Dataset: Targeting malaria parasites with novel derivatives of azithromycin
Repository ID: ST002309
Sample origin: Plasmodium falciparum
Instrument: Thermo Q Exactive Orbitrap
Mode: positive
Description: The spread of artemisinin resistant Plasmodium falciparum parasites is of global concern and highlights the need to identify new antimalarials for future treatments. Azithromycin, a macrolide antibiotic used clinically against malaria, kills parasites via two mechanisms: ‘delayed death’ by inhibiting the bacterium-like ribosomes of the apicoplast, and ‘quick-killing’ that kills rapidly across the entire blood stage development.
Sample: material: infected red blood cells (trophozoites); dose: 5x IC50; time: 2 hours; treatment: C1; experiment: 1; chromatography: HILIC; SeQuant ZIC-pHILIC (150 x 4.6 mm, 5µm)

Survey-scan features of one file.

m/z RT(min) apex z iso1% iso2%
358.756 5.48 3.2e4 - - -
135.102 5.50 4.7e4 - - -
173.137 5.51 3.2e4 - - -
177.102 5.51 3.0e4 - - -
727.820 5.53 7.7e4 - - -
664.349 5.55 3.6e4 - - -
552.810 5.56 8.2e4 - - -
128.070 5.56 4.0e4 - - -
780.802 5.56 3.2e4 - - -
212.116 5.56 2.5e4 - - -
549.870 5.58 2.6e4 - - -
212.020 5.60 5.5e4 - - -
128.958 5.60 2.5e4 - - -
236.073 5.61 3.2e4 - - -
132.065 5.61 2.9e4 - - -
969.276 5.61 2.6e4 - - -
413.860 5.63 8.3e4 - - -
201.196 5.63 3.0e4 - - -
832.594 5.63 2.5e4 - - -
87.624 5.64 4.6e4 - - -
112.087 5.64 4.4e4 - - -
142.123 5.64 3.4e4 - - -
968.776 5.68 1.3e5 - - -
250.118 5.68 4.7e4 - - -
100.112 5.68 4.3e4 - - -
1189.721 5.68 4.0e4 - - -
209.165 5.68 3.9e4 - - -
927.287 5.68 3.7e4 - - -
633.348 5.68 3.0e4 - - -
198.128 5.69 9.9e4 - - -
592.800 5.69 4.8e4 - - -
393.223 5.71 6.4e4 - - -
165.076 5.71 2.6e4 - - -
307.115 5.73 1.2e5 1 27 -
393.864 5.73 3.8e4 - - -
215.126 5.73 2.8e4 - - -
790.822 5.73 2.7e4 - - -
476.250 5.74 1.7e5 1 31 -
530.282 5.74 1.5e5 1 26 -
217.154 5.74 7.2e4 - - -
